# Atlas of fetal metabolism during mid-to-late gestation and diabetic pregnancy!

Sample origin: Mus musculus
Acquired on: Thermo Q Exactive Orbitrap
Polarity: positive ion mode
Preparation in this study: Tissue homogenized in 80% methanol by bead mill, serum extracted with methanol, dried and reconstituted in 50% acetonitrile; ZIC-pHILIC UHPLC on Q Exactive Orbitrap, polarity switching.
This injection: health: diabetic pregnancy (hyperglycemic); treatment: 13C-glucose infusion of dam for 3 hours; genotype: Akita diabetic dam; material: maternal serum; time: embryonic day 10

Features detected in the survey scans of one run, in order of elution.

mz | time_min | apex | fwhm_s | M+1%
261.120 | 11.52 | 1.7e4 | 53 | -
202.068 | 11.52 | 1.2e4 | 42 | -
161.100 | 11.52 | 9.4e3 | 21 | -
300.891 | 11.52 | 8.4e3 | 46 | -
212.053 | 11.52 | 6.3e3 | 21 | -
177.039 | 11.52 | 6.3e3 | 32 | -
219.982 | 11.52 | 4.5e3 | 42 | -
117.070 | 11.52 | 4.0e3 | 39 | -
432.886 | 11.52 | 3.9e3 | 21 | -
180.903 | 11.58 | 1.2e4 | 42 | -
272.019 | 11.58 | 8.0e3 | 18 | -
178.099 | 11.58 | 5.7e3 | 39 | -
160.022 | 11.58 | 5.5e3 | 28 | -
164.930 | 11.64 | 5.6e4 | 46 | -
144.927 | 11.64 | 3.7e4 | 46 | -
220.925 | 11.64 | 3.7e4 | 46 | -
168.946 | 11.64 | 2.4e4 | 39 | -
158.922 | 11.64 | 1.7e4 | 53 | -
354.035 | 11.64 | 1.2e4 | 56 | -
262.906 | 11.64 | 1.1e4 | 46 | -
242.906 | 11.64 | 1.0e4 | 46 | -
402.874 | 11.64 | 8.9e3 | 39 | -
375.937 | 11.64 | 8.1e3 | 46 | -
184.919 | 11.64 | 8.0e3 | 35 | -
166.974 | 11.64 | 7.7e3 | 46 | -
198.000 | 11.64 | 7.2e3 | 56 | -
203.150 | 11.64 | 7.0e3 | 14 | -
183.974 | 11.64 | 6.8e3 | 39 | -
346.981 | 11.64 | 6.1e3 | 42 | -
274.993 | 11.64 | 6.1e3 | 49 | -
236.898 | 11.64 | 5.9e3 | 39 | -
218.936 | 11.64 | 4.8e3 | 18 | -
140.959 | 11.64 | 4.8e3 | 35 | -
298.902 | 11.64 | 4.6e3 | 28 | -
177.094 | 11.64 | 4.1e3 | 14 | -
281.266 | 11.64 | 4.1e3 | 39 | -
142.948 | 11.70 | 1.3e5 | 49 | -
128.953 | 11.70 | 6.0e4 | 46 | -
256.058 | 11.70 | 2.0e4 | 46 | -
400.886 | 11.70 | 1.5e4 | 32 | -
396.915 | 11.70 | 1.5e4 | 39 | -
322.909 | 11.70 | 1.4e4 | 32 | -
391.959 | 11.70 | 1.2e4 | 50 | -
197.016 | 11.70 | 1.2e4 | 56 | -
240.924 | 11.70 | 1.1e4 | 49 | -
297.960 | 11.70 | 1.1e4 | 49 | -
318.937 | 11.70 | 9.8e3 | 32 | -
380.893 | 11.70 | 9.6e3 | 42 | -
212.032 | 11.70 | 9.3e3 | 46 | -
186.911 | 11.70 | 8.3e3 | 39 | -
307.076 | 11.70 | 8.2e3 | 25 | -
353.025 | 11.70 | 7.8e3 | 53 | -
351.936 | 11.70 | 6.6e3 | 39 | -
295.972 | 11.70 | 6.0e3 | 18 | -
246.921 | 11.70 | 5.8e3 | 32 | -
215.076 | 11.70 | 5.7e3 | 46 | -
300.928 | 11.70 | 5.4e3 | 28 | -
296.050 | 11.70 | 4.7e3 | 25 | -
234.917 | 11.70 | 4.6e3 | 21 | -
313.982 | 11.76 | 1.1e4 | 49 | -
302.916 | 11.76 | 8.4e3 | 39 | -
244.932 | 11.76 | 8.1e3 | 39 | -
324.898 | 11.76 | 8.0e3 | 25 | -
273.959 | 11.76 | 6.8e3 | 46 | -
171.172 | 11.76 | 6.4e3 | 80 | -
81.017 | 11.76 | 5.8e3 | 77 | -
177.054 | 11.76 | 5.2e3 | 56 | -
320.926 | 11.76 | 5.1e3 | 28 | -
434.037 | 11.76 | 5.1e3 | 35 | -
250.993 | 11.76 | 5.0e3 | 42 | -
238.091 | 11.76 | 4.8e3 | 18 | -
280.934 | 11.76 | 4.6e3 | 39 | -
370.981 | 11.76 | 4.3e3 | 42 | -
137.071 | 11.82 | 3.0e5 | 18 | 10
325.159 | 11.82 | 7.9e3 | 14 | -
216.170 | 11.82 | 7.7e3 | 18 | -
162.906 | 11.82 | 5.2e3 | 14 | -
284.196 | 11.88 | 5.2e4 | 32 | 16
209.068 | 11.88 | 1.2e4 | 49 | -
115.075 | 11.88 | 5.5e3 | 56 | -
339.263 | 11.88 | 5.5e3 | 14 | -
231.068 | 11.94 | 4.7e4 | 17 | -
311.034 | 11.94 | 1.6e4 | 41 | -
428.274 | 11.94 | 1.3e4 | 35 | -
367.030 | 11.94 | 1.0e4 | 17 | -
84.081 | 11.99 | 1.4e5 | 14 | -
257.152 | 11.99 | 1.3e5 | 38 | 11
129.102 | 11.99 | 9.5e4 | 14 | -
289.052 | 11.99 | 5.5e4 | 38 | -
402.163 | 11.99 | 2.2e4 | 38 | -
260.171 | 11.99 | 1.5e4 | 24 | -
383.102 | 11.99 | 1.5e4 | 27 | -
431.010 | 11.99 | 1.2e4 | 34 | -
147.106 | 12.05 | 3.1e5 | 20 | -
147.136 | 12.05 | 1.4e5 | 31 | -
147.104 | 12.05 | 1.3e5 | 20 | -
147.124 | 12.05 | 1.3e5 | 24 | -
246.180 | 12.05 | 4.6e4 | 24 | -
361.120 | 12.05 | 3.8e4 | 34 | 29
380.181 | 12.05 | 3.5e4 | 24 | -
204.134 | 12.05 | 2.9e4 | 21 | -
345.047 | 12.05 | 2.5e4 | 34 | -
169.036 | 12.05 | 2.1e4 | 27 | -
375.137 | 12.05 | 2.0e4 | 24 | -
388.188 | 12.05 | 1.5e4 | 49 | -
595.125 | 12.05 | 1.3e4 | 20 | -
462.144 | 12.05 | 8.0e3 | 70 | -
147.118 | 12.11 | 3.6e5 | 24 | -
147.107 | 12.11 | 3.1e5 | 24 | -
337.181 | 12.11 | 2.4e5 | 24 | 13
185.068 | 12.11 | 2.0e5 | 27 | 9
147.095 | 12.11 | 1.4e5 | 24 | -
147.138 | 12.11 | 1.3e5 | 17 | -
147.099 | 12.11 | 1.2e5 | 17 | -
147.088 | 12.11 | 1.2e5 | 17 | -
147.158 | 12.11 | 1.1e5 | 34 | -
359.163 | 12.11 | 1.1e5 | 31 | 19
147.102 | 12.11 | 9.2e4 | 24 | -
475.167 | 12.11 | 5.9e4 | 24 | -
483.286 | 12.11 | 3.5e4 | 17 | -
130.046 | 12.11 | 2.9e4 | 17 | -
130.069 | 12.11 | 2.6e4 | 20 | -
112.076 | 12.11 | 2.5e4 | 24 | -
505.268 | 12.11 | 2.4e4 | 17 | -
515.160 | 12.11 | 1.9e4 | 20 | -
151.096 | 12.11 | 1.8e4 | 384 | -
351.044 | 12.11 | 1.5e4 | 34 | -
457.139 | 12.11 | 1.4e4 | 27 | -
474.171 | 12.11 | 1.3e4 | 17 | -
220.181 | 12.11 | 1.0e4 | 132 | -
511.153 | 12.11 | 9.2e3 | 20 | -
305.026 | 12.11 | 8.3e3 | 27 | -
191.102 | 12.16 | 3.2e5 | 24 | 8
267.070 | 12.16 | 7.3e4 | 31 | -
207.050 | 12.16 | 6.4e4 | 31 | -
413.162 | 12.16 | 4.1e4 | 24 | -
340.188 | 12.16 | 3.0e4 | 24 | -
317.217 | 12.16 | 2.9e4 | 24 | -
207.091 | 12.16 | 2.7e4 | 30 | -
527.249 | 12.16 | 2.7e4 | 24 | -
413.176 | 12.16 | 2.6e4 | 20 | -
463.280 | 12.16 | 2.5e4 | 14 | -
74.024 | 12.16 | 2.4e4 | 24 | -
169.122 | 12.16 | 2.3e4 | 284 | -
169.118 | 12.16 | 2.2e4 | 20 | -
273.067 | 12.16 | 1.9e4 | 30 | -
225.089 | 12.16 | 1.9e4 | 34 | -
169.153 | 12.16 | 1.7e4 | 27 | -
631.366 | 12.16 | 1.7e4 | 14 | -
416.026 | 12.16 | 1.7e4 | 38 | -
331.172 | 12.16 | 1.7e4 | 17 | -
493.178 | 12.16 | 1.7e4 | 17 | -
555.133 | 12.16 | 1.7e4 | 24 | -
131.083 | 12.16 | 1.6e4 | 17 | -
439.201 | 12.16 | 1.5e4 | 24 | -
170.091 | 12.16 | 1.5e4 | 24 | -
525.009 | 12.16 | 1.5e4 | 34 | -
583.238 | 12.16 | 1.2e4 | 14 | -
291.078 | 12.16 | 1.1e4 | 27 | -
147.066 | 12.22 | 3.5e5 | 27 | 9
174.123 | 12.22 | 8.9e4 | 21 | -
369.055 | 12.22 | 4.9e4 | 34 | -
435.157 | 12.22 | 4.5e4 | 27 | -
173.109 | 12.22 | 4.1e4 | 34 | -
447.032 | 12.22 | 3.8e4 | 31 | -
347.073 | 12.22 | 2.8e4 | 31 | -
501.163 | 12.22 | 1.8e4 | 20 | -
615.118 | 12.22 | 1.8e4 | 20 | -
212.114 | 12.22 | 1.2e4 | 17 | -
90.092 | 12.22 | 1.1e4 | 320 | -
531.132 | 12.22 | 1.0e4 | 24 | -
473.028 | 12.22 | 9.6e3 | 27 | -
368.059 | 12.22 | 9.2e3 | 27 | -
212.059 | 12.28 | 3.5e4 | 54 | -
469.014 | 12.28 | 2.7e4 | 38 | -
169.069 | 12.28 | 1.9e4 | 24 | -
285.068 | 12.28 | 1.7e4 | 34 | -
449.021 | 12.28 | 1.5e4 | 27 | -
195.091 | 12.28 | 1.3e4 | 34 | -
363.045 | 12.33 | 2.4e4 | 41 | -
385.027 | 12.33 | 1.2e4 | 34 | -
204.117 | 12.39 | 8.8e3 | 191 | -
175.109 | 12.45 | 1.2e5 | 30 | -
175.150 | 12.45 | 5.1e4 | 37 | -
175.055 | 12.50 | 1.0e5 | 17 | -
175.085 | 12.50 | 4.2e4 | 23 | -
343.205 | 12.50 | 1.4e4 | 17 | -
128.070 | 12.50 | 1.2e4 | 270 | -
184.133 | 12.50 | 8.9e3 | 307 | -
200.183 | 12.50 | 8.8e3 | 299 | -
200.200 | 12.50 | 8.7e3 | 236 | -
101.071 | 12.50 | 8.3e3 | 230 | -
392.286 | 12.50 | 7.9e3 | 243 | -
175.179 | 12.56 | 2.6e5 | 13 | 10
212.177 | 12.56 | 3.5e4 | 65 | -
179.063 | 12.56 | 2.5e4 | 397 | -
154.044 | 12.56 | 1.9e4 | 320 | -
223.096 | 12.56 | 1.7e4 | 61 | -
365.187 | 12.56 | 1.6e4 | 13 | -
150.112 | 12.56 | 1.2e4 | 274 | -
